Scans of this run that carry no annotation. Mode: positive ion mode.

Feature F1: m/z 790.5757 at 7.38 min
(790.5722 0.520)
(788.6227 0.029)
(787.5818 0.029)
(736.5288 0.028)
(733.5122 0.133)
(732.5042 0.408)
(731.5010 1.000)
(608.5085 0.123)
(607.5104 0.350)
(594.5271 0.038)
(586.5341 0.064)
(585.5217 0.199)
(401.2313 0.032)
(184.0520 0.840)
(146.9581 0.214)
(128.1163 0.030)
(113.1029 0.041)
(86.0645 0.067)

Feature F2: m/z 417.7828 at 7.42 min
(417.7828 0.056)
(415.1968 0.055)
(362.1982 0.155)
(361.1950 0.510)
(355.2137 0.119)
(344.1859 0.214)
(343.1836 1.000)
(228.9038 0.053)
(222.0726 0.058)
(184.0565 0.184)
(119.0562 0.057)
(104.0760 0.109)

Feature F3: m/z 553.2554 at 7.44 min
(553.2551 1.000)
(551.6277 0.038)
(551.3187 0.008)
(551.2688 0.008)
(550.6263 0.076)
(420.1915 0.016)
(419.1785 0.053)
(384.8064 0.007)
(381.1501 0.008)
(358.2771 0.008)
(343.1809 0.011)
(296.3268 0.008)
(280.2520 0.018)
(229.0697 0.009)
(209.0562 0.012)
(184.0546 0.007)

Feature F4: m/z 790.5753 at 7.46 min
(790.5743 0.742)
(788.6193 0.038)
(733.5071 0.079)
(732.5053 0.443)
(731.4988 0.932)
(609.5087 0.046)
(608.5119 0.124)
(607.5060 0.259)
(595.5235 0.033)
(594.5255 0.039)
(586.5229 0.085)
(585.5211 0.217)
(553.2496 0.074)
(424.3171 0.046)
(184.0523 1.000)
(146.9572 0.274)
(128.1166 0.043)
(85.0680 0.103)

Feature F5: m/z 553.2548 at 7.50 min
(553.2548 1.000)
(551.6299 0.157)
(551.2798 0.045)
(550.6273 0.365)
(550.5569 0.044)
(419.1810 0.076)
(351.1862 0.042)
(351.0669 0.044)
(343.1883 0.073)
(296.3193 0.059)
(283.2525 0.057)
(267.1076 0.068)
(237.0965 0.065)
(209.0953 0.047)
(197.0555 0.059)
(179.0510 0.045)

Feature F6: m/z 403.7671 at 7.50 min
(403.7669 0.086)
(401.2955 0.056)
(401.2218 0.121)
(361.1967 0.177)
(349.1546 0.062)
(345.2007 0.057)
(344.1877 0.234)
(343.1851 1.000)
(341.2062 0.086)
(283.2488 0.061)
(264.2519 0.089)
(199.9815 0.086)
(184.0529 0.150)
(148.9964 0.115)
(123.0138 0.065)
(104.0812 0.071)

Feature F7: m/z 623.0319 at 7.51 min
(623.0318 1.000)
(558.0151 0.235)
(541.0079 0.097)
(540.0040 0.738)
(477.9865 0.278)
(475.9893 0.153)
(457.9795 0.040)
(455.9858 0.153)
(415.9680 0.094)
(413.9708 0.098)
(393.9644 0.162)
(353.9480 0.041)
(351.9514 0.054)
(331.9439 0.086)
(289.9310 0.043)

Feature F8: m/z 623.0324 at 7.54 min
(623.0322 1.000)
(558.0162 0.240)
(541.0079 0.094)
(540.0042 0.774)
(478.9883 0.037)
(477.9865 0.292)
(475.9886 0.171)
(457.9791 0.050)
(455.9829 0.177)
(415.9656 0.113)
(413.9707 0.108)
(393.9635 0.160)
(353.9474 0.034)
(351.9510 0.074)
(331.9443 0.085)
(289.9308 0.056)

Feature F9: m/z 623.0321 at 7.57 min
(623.0325 1.000)
(558.0146 0.277)
(541.0081 0.086)
(540.0043 0.804)
(477.9862 0.321)
(475.9895 0.171)
(457.9779 0.051)
(455.9828 0.150)
(415.9668 0.110)
(413.9702 0.106)
(395.9596 0.035)
(393.9635 0.159)
(373.9586 0.035)
(353.9479 0.037)
(351.9503 0.063)
(331.9443 0.080)
(289.9329 0.052)
(269.9219 0.039)

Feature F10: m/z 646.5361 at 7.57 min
(627.5253 0.087)
(523.5243 0.074)
(522.5206 0.267)
(521.5099 0.359)
(520.5061 1.000)
(519.4964 0.071)
(518.4915 0.093)
(504.5037 0.088)
(503.4996 0.342)
(502.4952 0.890)
(501.4813 0.061)
(500.4796 0.123)
(281.2563 0.059)
(280.2506 0.353)
(265.2576 0.130)
(264.2549 0.737)
(262.2386 0.056)
(126.0036 0.054)

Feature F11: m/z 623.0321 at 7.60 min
(623.0318 1.000)
(558.0147 0.251)
(541.0078 0.099)
(540.0044 0.795)
(478.9815 0.045)
(477.9852 0.284)
(475.9893 0.192)
(457.9788 0.056)
(455.9832 0.159)
(415.9671 0.108)
(413.9720 0.117)
(393.9639 0.188)
(353.9483 0.049)
(351.9516 0.070)
(331.9421 0.080)
(291.9285 0.039)
(289.9323 0.052)
(269.9239 0.047)

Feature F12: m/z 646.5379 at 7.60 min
(627.5245 0.070)
(523.5273 0.073)
(522.5204 0.373)
(521.5103 0.368)
(520.5063 0.989)
(519.4893 0.077)
(518.4901 0.125)
(504.5046 0.066)
(503.4988 0.331)
(502.4952 1.000)
(501.4812 0.063)
(500.4794 0.120)
(281.2559 0.059)
(280.2511 0.372)
(265.2577 0.110)
(264.2547 0.800)
(262.2399 0.106)
(121.0731 0.049)

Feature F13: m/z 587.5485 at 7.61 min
(587.5477 1.000)
(585.4971 0.015)
(584.4977 0.017)
(558.0131 0.012)
(543.2341 0.017)
(484.2307 0.011)
(483.2129 0.009)
(455.2123 0.009)
(405.2726 0.010)
(300.2817 0.010)
(279.2763 0.012)
(253.0893 0.009)
(238.9785 0.011)
(184.8726 0.010)
(184.0464 0.009)
(179.1590 0.009)
(104.0758 0.011)
(98.9525 0.010)

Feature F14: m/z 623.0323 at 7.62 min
(623.0314 1.000)
(558.0144 0.260)
(541.0087 0.090)
(540.0051 0.811)
(478.9858 0.037)
(477.9848 0.289)
(475.9892 0.193)
(457.9784 0.043)
(455.9825 0.140)
(415.9652 0.088)
(413.9712 0.128)
(393.9644 0.166)
(373.9559 0.045)
(353.9475 0.040)
(351.9481 0.062)
(331.9443 0.092)
(291.9265 0.036)
(289.9314 0.051)

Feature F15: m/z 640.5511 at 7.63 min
(640.5521 1.000)
(520.5040 0.065)
(519.4979 0.026)
(518.4910 0.063)
(502.4990 0.061)
(500.4781 0.065)
(298.1994 0.039)
(297.1935 0.215)
(285.2668 0.033)
(280.2509 0.037)
(267.2534 0.021)
(264.2549 0.053)
(262.2379 0.040)
(195.1538 0.055)
(177.1417 0.076)
(144.0782 0.033)
(95.0550 0.019)
(84.9949 0.111)

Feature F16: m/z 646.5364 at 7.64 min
(523.5253 0.159)
(522.5195 0.348)
(521.5096 0.301)
(520.5050 1.000)
(519.4967 0.060)
(518.4908 0.083)
(504.5042 0.086)
(503.4988 0.326)
(502.4959 0.937)
(501.4818 0.064)
(500.4796 0.120)
(281.2519 0.049)
(280.2516 0.326)
(265.2584 0.136)
(264.2549 0.691)
(262.2367 0.105)
(256.2491 0.081)
(121.0723 0.040)

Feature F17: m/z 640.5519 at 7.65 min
(640.5514 1.000)
(520.5059 0.083)
(518.4866 0.073)
(502.4964 0.084)
(501.4856 0.023)
(500.4789 0.057)
(298.1979 0.032)
(297.1942 0.251)
(285.2656 0.031)
(280.2511 0.040)
(267.2542 0.027)
(264.2545 0.070)
(262.2379 0.048)
(195.1553 0.078)
(177.1431 0.051)
(144.0768 0.036)
(97.0704 0.019)
(84.9948 0.151)

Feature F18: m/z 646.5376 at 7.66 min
(627.5236 0.045)
(523.5273 0.122)
(522.5208 0.362)
(521.5097 0.370)
(520.5050 1.000)
(519.4944 0.059)
(518.4897 0.101)
(504.5052 0.067)
(503.4988 0.335)
(502.4952 0.884)
(501.4792 0.049)
(500.4780 0.146)
(281.2569 0.066)
(280.2512 0.326)
(265.2586 0.167)
(264.2544 0.665)
(262.2378 0.077)
(109.0709 0.042)

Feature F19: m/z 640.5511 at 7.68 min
(640.5514 1.000)
(638.5303 0.014)
(520.5049 0.034)
(518.4894 0.035)
(502.4954 0.030)
(500.4790 0.037)
(298.1978 0.034)
(297.1942 0.251)
(285.2669 0.023)
(280.2499 0.021)
(267.2549 0.029)
(264.2559 0.031)
(262.2386 0.028)
(195.1546 0.059)
(177.1437 0.052)
(144.0770 0.028)
(111.0872 0.016)
(84.9946 0.143)

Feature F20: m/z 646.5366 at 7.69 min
(643.5626 0.084)
(523.5252 0.154)
(522.5209 0.445)
(521.5085 0.429)
(520.5037 1.000)
(519.4952 0.078)
(518.4929 0.117)
(504.5045 0.069)
(503.4998 0.448)
(502.4946 0.994)
(501.4814 0.071)
(500.4790 0.157)
(281.2535 0.076)
(280.2505 0.360)
(265.2560 0.149)
(264.2546 0.790)
(262.2384 0.123)
(121.0744 0.056)

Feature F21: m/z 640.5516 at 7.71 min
(640.5511 1.000)
(520.5088 0.032)
(518.4907 0.045)
(502.4995 0.047)
(501.4822 0.014)
(500.4816 0.030)
(356.2707 0.020)
(298.1982 0.031)
(297.1937 0.219)
(285.2661 0.025)
(280.2510 0.018)
(267.2543 0.031)
(264.2538 0.040)
(262.2381 0.028)
(195.1545 0.053)
(177.1425 0.059)
(144.0780 0.035)
(84.9945 0.128)

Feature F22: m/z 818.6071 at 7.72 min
(818.6052 0.770)
(816.6284 0.028)
(762.5530 0.031)
(761.5342 0.114)
(760.5352 0.563)
(759.5330 1.000)
(637.5555 0.046)
(636.5407 0.159)
(635.5364 0.369)
(614.5655 0.059)
(613.5573 0.189)
(591.5041 0.048)
(462.2229 0.028)
(437.1920 0.027)
(269.2132 0.029)
(184.0528 0.646)
(164.9680 0.030)
(146.9578 0.312)

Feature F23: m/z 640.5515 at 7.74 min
(640.5516 1.000)
(520.5060 0.038)
(518.4891 0.059)
(502.4940 0.075)
(501.4797 0.023)
(500.4796 0.061)
(356.2738 0.025)
(298.1958 0.026)
(297.1947 0.205)
(285.2655 0.037)
(280.2489 0.023)
(267.2530 0.029)
(264.2544 0.045)
(262.2395 0.037)
(195.1553 0.050)
(177.1413 0.040)
(84.9952 0.135)
(83.0516 0.025)

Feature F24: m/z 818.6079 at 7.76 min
(818.6090 0.643)
(816.6207 0.036)
(761.5429 0.081)
(760.5371 0.434)
(759.5330 1.000)
(636.5394 0.146)
(635.5375 0.191)
(614.5578 0.072)
(613.5579 0.117)
(591.4971 0.039)
(184.0525 0.531)
(146.9570 0.271)
(86.0628 0.052)

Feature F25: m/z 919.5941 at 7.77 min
(917.5685 0.026)
(790.5811 0.032)
(587.5507 0.042)
(497.3067 0.048)
(496.2958 0.080)
(495.2901 0.163)
(335.2394 0.020)
(334.2362 0.286)
(333.2328 1.000)
(305.9700 0.023)
(241.1821 0.028)
(184.0525 0.060)
(161.1116 0.039)
(133.0768 0.023)
(121.0732 0.021)

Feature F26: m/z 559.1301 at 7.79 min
(559.1299 1.000)
(225.0414 0.007)
(224.0469 0.005)

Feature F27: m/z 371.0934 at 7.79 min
(355.0629 0.117)
(303.0080 0.089)
(300.0548 0.141)
(299.0518 0.515)
(286.9953 0.142)
(285.9974 0.246)
(284.9970 1.000)
(283.0197 0.122)
(281.0420 0.082)
(269.9644 0.073)
(268.9661 0.353)
(267.9838 0.132)
(266.9847 0.595)
(225.0268 0.073)
(167.0337 0.139)
(149.0215 0.081)
(91.0253 0.156)
(73.0116 0.170)

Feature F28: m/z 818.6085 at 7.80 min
(818.6071 0.694)
(815.6174 0.043)
(762.5536 0.042)
(761.5349 0.120)
(760.5379 0.556)
(759.5319 1.000)
(675.4256 0.033)
(636.5446 0.149)
(635.5374 0.287)
(615.5651 0.035)
(614.5585 0.062)
(613.5549 0.153)
(437.1835 0.032)
(185.0555 0.045)
(184.0519 0.641)
(146.9567 0.311)
(86.0634 0.049)
(85.0674 0.043)

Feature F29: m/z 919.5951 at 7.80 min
(587.5462 0.039)
(497.3033 0.026)
(496.2950 0.059)
(495.2914 0.183)
(447.2793 0.023)
(335.2352 0.027)
(334.2357 0.182)
(333.2324 1.000)
(331.2163 0.024)
(184.0516 0.050)
(161.1084 0.040)
(93.0387 0.020)

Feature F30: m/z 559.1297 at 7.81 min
(559.1293 1.000)
(357.0643 0.007)
(356.0625 0.008)
(283.0356 0.006)
(223.0461 0.007)

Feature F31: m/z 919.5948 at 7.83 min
(790.5710 0.028)
(587.5447 0.029)
(497.3014 0.026)
(496.2952 0.089)
(495.2910 0.182)
(335.2437 0.033)
(334.2361 0.253)
(333.2322 1.000)
(241.1785 0.021)
(184.0530 0.062)
(173.1096 0.020)
(161.1086 0.049)

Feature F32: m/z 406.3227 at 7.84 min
(406.3221 0.352)
(404.2431 0.028)
(362.3207 0.029)
(361.3195 0.197)
(361.1939 0.121)
(360.3148 1.000)
(343.1828 0.146)
(207.0435 0.030)
(184.8681 0.028)
(184.0516 0.087)
(164.9972 0.056)
(162.9249 0.028)
(154.9882 0.050)
(98.9520 0.069)

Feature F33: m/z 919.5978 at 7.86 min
(587.5518 0.034)
(497.3003 0.023)
(496.3012 0.055)
(495.2930 0.208)
(335.2352 0.020)
(334.2367 0.259)
(333.2331 1.000)
(327.3149 0.021)
(241.1814 0.023)
(184.0529 0.048)
(172.9993 0.023)
(161.1101 0.048)

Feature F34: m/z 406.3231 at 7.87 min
(406.3215 0.383)
(404.3129 0.037)
(362.3258 0.032)
(361.3147 0.190)
(361.1940 0.158)
(360.3172 1.000)
(348.2670 0.033)
(343.1817 0.219)
(337.1932 0.030)
(316.1581 0.035)
(281.0913 0.035)
(258.0313 0.034)
(235.0892 0.034)
(185.1124 0.030)
(184.0531 0.076)
(154.9861 0.040)
(124.9751 0.039)
(98.9545 0.064)

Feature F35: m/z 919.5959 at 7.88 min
(791.5803 0.026)
(587.5546 0.038)
(497.3039 0.026)
(496.2950 0.048)
(495.2894 0.196)
(335.2383 0.040)
(334.2369 0.240)
(333.2331 1.000)
(184.0534 0.053)
(173.1100 0.022)
(161.1106 0.056)

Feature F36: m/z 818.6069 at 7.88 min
(818.6082 0.730)
(763.5254 0.032)
(762.5457 0.025)
(761.5461 0.102)
(760.5350 0.582)
(759.5338 1.000)
(637.5519 0.029)
(636.5428 0.139)
(635.5363 0.292)
(614.5610 0.106)
(613.5522 0.101)
(592.4859 0.025)
(591.4977 0.096)
(437.1884 0.052)
(184.0534 0.664)
(146.9567 0.284)
(86.0638 0.038)
(85.0656 0.030)

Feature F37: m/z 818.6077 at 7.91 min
(818.6071 0.715)
(815.6323 0.045)
(762.5326 0.032)
(761.5286 0.120)
(760.5349 0.591)
(759.5324 1.000)
(636.5427 0.111)
(635.5384 0.316)
(615.5638 0.030)
(614.5579 0.068)
(613.5544 0.158)
(592.4952 0.026)
(591.4957 0.066)
(492.3842 0.033)
(184.0519 0.554)
(146.9570 0.200)
(86.0631 0.038)
(85.0683 0.026)

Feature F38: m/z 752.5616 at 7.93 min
(749.5720 0.080)
(612.5521 0.056)
(611.5425 0.070)
(437.1923 0.046)
(393.2906 0.063)
(392.2845 0.349)
(362.2676 0.319)
(361.2648 1.000)
(330.2692 0.049)
(307.2858 0.106)
(294.3034 0.101)
(269.2137 0.046)
(203.1606 0.138)
(189.1438 0.051)
(184.0543 0.125)
(121.0717 0.075)
(119.0566 0.068)
(107.0555 0.062)

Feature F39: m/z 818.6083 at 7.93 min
(818.6067 0.744)
(816.6024 0.043)
(815.6214 0.039)
(763.5114 0.036)
(762.5585 0.041)
(761.5417 0.117)
(760.5341 0.596)
(759.5308 1.000)
(636.5424 0.140)
(635.5375 0.239)
(614.5613 0.069)
(613.5547 0.175)
(437.1839 0.038)
(185.0542 0.051)
(184.0522 0.702)
(146.9572 0.347)
(99.0851 0.054)
(86.0627 0.052)

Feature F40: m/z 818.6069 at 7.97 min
(818.6055 0.675)
(816.6014 0.041)
(762.5600 0.045)
(761.5424 0.111)
(760.5351 0.497)
(759.5330 1.000)
(637.5435 0.037)
(636.5435 0.117)
(635.5375 0.354)
(614.5594 0.082)
(613.5608 0.102)
(591.4890 0.090)
(457.2858 0.047)
(185.0531 0.053)
(184.0529 0.749)
(146.9572 0.328)
(113.1027 0.038)
(86.0623 0.069)

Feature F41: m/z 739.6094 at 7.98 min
(613.5585 0.029)
(383.2924 0.029)
(382.2925 0.214)
(381.2902 1.000)
(361.2667 0.024)
(185.0561 0.064)
(184.0529 0.973)
(86.0624 0.022)

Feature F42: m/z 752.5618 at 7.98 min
(750.6443 0.053)
(749.5584 0.078)
(612.5411 0.051)
(611.5413 0.109)
(393.2870 0.048)
(392.2842 0.342)
(362.2692 0.274)
(361.2651 1.000)
(307.2892 0.133)
(294.3052 0.043)
(269.2131 0.046)
(203.1611 0.119)
(184.0527 0.163)
(129.0293 0.061)
(121.0742 0.044)
(119.0559 0.043)
(109.0710 0.056)
(95.0544 0.058)

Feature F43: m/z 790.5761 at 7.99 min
(790.5754 0.540)
(788.6544 0.040)
(788.6066 0.044)
(735.5355 0.030)
(733.5120 0.108)
(732.5032 0.357)
(731.4996 0.793)
(609.5096 0.032)
(608.5131 0.137)
(607.5081 0.261)
(586.5219 0.055)
(585.5250 0.102)
(437.1858 0.050)
(184.0526 1.000)
(146.9577 0.210)
(128.1163 0.069)
(127.1207 0.036)
(86.0634 0.041)

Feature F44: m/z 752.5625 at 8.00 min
(750.5837 0.084)
(749.5517 0.127)
(612.5396 0.050)
(611.5338 0.069)
(393.2887 0.057)
(392.2854 0.259)
(362.2681 0.205)
(361.2659 1.000)
(307.2895 0.181)
(294.3014 0.062)
(269.2139 0.078)
(203.1605 0.109)
(184.0532 0.097)
(131.0586 0.052)
(129.0283 0.054)
(119.0565 0.096)
(105.0394 0.057)
(91.0215 0.063)

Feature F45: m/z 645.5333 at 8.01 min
(642.5576 0.093)
(627.5253 0.035)
(523.5256 0.256)
(522.5215 0.754)
(521.5079 0.388)
(520.5066 1.000)
(519.4960 0.100)
(518.4910 0.260)
(504.5070 0.071)
(503.4972 0.378)
(502.4947 0.791)
(501.4814 0.105)
(500.4803 0.216)
(281.2541 0.091)
(280.2495 0.288)
(265.2584 0.120)
(264.2550 0.646)
(262.2397 0.203)

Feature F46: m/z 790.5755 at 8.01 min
(790.5726 0.397)
(735.5275 0.030)
(734.5134 0.047)
(733.5045 0.108)
(732.5031 0.417)
(731.5023 0.708)
(608.5157 0.106)
(607.5062 0.163)
(586.5298 0.091)
(585.5242 0.147)
(437.1890 0.050)
(409.3795 0.030)
(323.2061 0.030)
(184.0524 1.000)
(155.1579 0.028)
(146.9575 0.216)
(128.1158 0.060)
(86.0635 0.069)

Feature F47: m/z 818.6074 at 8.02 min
(818.6077 0.697)
(815.6132 0.043)
(762.5476 0.036)
(761.5383 0.131)
(760.5364 0.458)
(759.5317 1.000)
(637.5416 0.063)
(636.5435 0.159)
(635.5411 0.292)
(614.5586 0.060)
(613.5551 0.140)
(592.5114 0.032)
(591.4880 0.061)
(520.5081 0.027)
(184.0530 0.721)
(164.9719 0.027)
(146.9571 0.325)
(86.0622 0.084)

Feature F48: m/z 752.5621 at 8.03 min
(752.5710 0.077)
(750.5691 0.050)
(749.5749 0.085)
(611.5402 0.117)
(393.2901 0.081)
(392.2847 0.254)
(362.2690 0.234)
(361.2656 1.000)
(307.2889 0.106)
(294.3047 0.111)
(269.2139 0.096)
(203.1615 0.136)
(201.1428 0.049)
(184.0537 0.259)
(171.0930 0.046)
(163.1247 0.047)
(97.0688 0.050)
(95.0547 0.059)

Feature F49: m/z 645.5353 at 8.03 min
(642.5552 0.112)
(523.5278 0.294)
(522.5208 0.904)
(521.5101 0.359)
(520.5063 0.892)
(519.4948 0.155)
(518.4915 0.246)
(504.5131 0.062)
(503.4978 0.332)
(502.4966 1.000)
(501.4821 0.094)
(500.4781 0.251)
(281.2550 0.095)
(280.2505 0.367)
(265.2563 0.118)
(264.2549 0.693)
(262.2379 0.136)
(95.0544 0.052)

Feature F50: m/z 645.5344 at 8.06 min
(523.5251 0.303)
(522.5223 1.000)
(521.5071 0.345)
(520.5078 0.901)
(519.4928 0.120)
(518.4915 0.262)
(504.5082 0.104)
(503.5002 0.306)
(502.4949 0.893)
(501.4832 0.078)
(500.4816 0.221)
(281.2525 0.082)
(280.2520 0.395)
(265.2585 0.193)
(264.2550 0.813)
(262.2386 0.186)
(256.2502 0.066)
(95.0539 0.062)

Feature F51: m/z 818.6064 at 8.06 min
(818.6076 0.736)
(816.5999 0.026)
(798.6413 0.028)
(761.5390 0.150)
(760.5364 0.553)
(759.5331 1.000)
(637.5460 0.037)
(636.5422 0.138)
(635.5392 0.242)
(614.5604 0.068)
(613.5569 0.117)
(591.4943 0.060)
(186.0588 0.043)
(185.0552 0.033)
(184.0534 0.595)
(164.9691 0.023)
(146.9577 0.223)
(86.0627 0.081)

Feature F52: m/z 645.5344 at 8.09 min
(642.5547 0.072)
(523.5270 0.244)
(522.5219 1.000)
(521.5121 0.325)
(520.5059 0.866)
(519.4933 0.101)
(518.4934 0.256)
(504.5063 0.081)
(503.4996 0.433)
(502.4950 0.990)
(501.4855 0.138)
(500.4789 0.301)
(281.2541 0.069)
(280.2505 0.367)
(265.2584 0.164)
(264.2548 0.687)
(263.2432 0.057)
(262.2388 0.225)

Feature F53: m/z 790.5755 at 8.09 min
(790.5783 0.500)
(788.6174 0.046)
(735.5298 0.039)
(734.5108 0.041)
(733.5094 0.136)
(732.5061 0.329)
(731.5008 0.717)
(608.5063 0.108)
(607.5092 0.291)
(594.5271 0.032)
(586.5251 0.069)
(585.5245 0.129)
(311.2636 0.045)
(184.0523 1.000)
(146.9575 0.216)
(128.1157 0.147)
(86.0637 0.065)
(71.0508 0.027)

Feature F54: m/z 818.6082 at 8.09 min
(818.6082 0.791)
(816.6091 0.032)
(762.5409 0.034)
(761.5378 0.172)
(760.5360 0.477)
(759.5323 1.000)
(636.5452 0.104)
(635.5369 0.227)
(614.5591 0.090)
(613.5513 0.129)
(592.4998 0.034)
(591.4916 0.080)
(185.0557 0.037)
(184.0527 0.660)
(146.9571 0.234)
(104.0751 0.029)
(86.0635 0.072)
(85.0665 0.049)

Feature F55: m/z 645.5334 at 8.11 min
(524.5272 0.067)
(523.5259 0.318)
(522.5205 0.979)
(521.5095 0.388)
(520.5067 0.993)
(519.4919 0.107)
(518.4905 0.326)
(504.5050 0.088)
(503.4995 0.384)
(502.4962 1.000)
(501.4790 0.092)
(500.4800 0.291)
(281.2536 0.109)
(280.2514 0.401)
(265.2575 0.139)
(264.2544 0.939)
(262.2390 0.220)
(121.0742 0.062)

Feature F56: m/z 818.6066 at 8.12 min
(818.6088 0.662)
(815.6246 0.039)
(761.5366 0.118)
(760.5375 0.428)
(759.5327 1.000)
(637.5507 0.037)
(636.5400 0.139)
(635.5396 0.293)
(615.5611 0.046)
(614.5721 0.039)
(613.5540 0.125)
(592.4927 0.038)
(591.4954 0.064)
(185.0559 0.052)
(184.0533 0.583)
(146.9576 0.212)
(124.9710 0.029)
(86.0619 0.059)

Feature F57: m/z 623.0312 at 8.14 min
(623.0319 1.000)
(559.0214 0.037)
(558.0144 0.239)
(541.0052 0.104)
(540.0045 0.784)
(477.9864 0.294)
(475.9887 0.161)
(457.9799 0.050)
(455.9824 0.154)
(415.9645 0.108)
(413.9729 0.098)
(393.9641 0.182)
(373.9538 0.043)
(351.9525 0.061)
(331.9449 0.095)
(289.9298 0.037)
(287.9351 0.035)
(125.9648 0.045)

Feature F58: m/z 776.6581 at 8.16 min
(776.6557 0.348)
(774.5921 0.759)
(773.6330 0.089)
(773.5778 0.034)
(732.5063 0.051)
(731.4978 0.092)
(634.5257 0.030)
(633.5187 0.035)
(463.2174 0.029)
(307.2873 0.072)
(196.0538 0.107)
(186.0579 0.061)
(185.0565 0.108)
(184.0526 1.000)
(163.9858 0.030)
(124.9729 0.030)
(120.9366 0.051)
(104.0769 0.090)

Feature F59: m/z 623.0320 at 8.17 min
(623.0316 1.000)
(558.0169 0.302)
(541.0079 0.094)
(540.0043 0.858)
(477.9858 0.342)
(475.9903 0.199)
(457.9819 0.053)
(455.9832 0.181)
(415.9671 0.114)
(413.9719 0.114)
(395.9609 0.051)
(393.9641 0.204)
(353.9467 0.040)
(351.9520 0.077)
(331.9459 0.096)
(290.9153 0.041)
(289.9317 0.065)
(125.9636 0.039)

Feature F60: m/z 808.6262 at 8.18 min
(808.6243 0.073)
(794.6096 0.043)
(669.6140 0.023)
(668.6068 0.034)
(667.6058 0.065)
(416.3164 0.021)
(415.3153 0.130)
(196.0541 0.152)
(185.0564 0.037)
(184.0529 1.000)

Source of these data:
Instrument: maXis
Study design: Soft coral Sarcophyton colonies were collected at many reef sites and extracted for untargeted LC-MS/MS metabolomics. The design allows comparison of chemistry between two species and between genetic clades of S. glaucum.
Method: C18 reverse phase, ESI positive, maXis
Run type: blank
Data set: Sarcophyton coral samples from Palau
Accession: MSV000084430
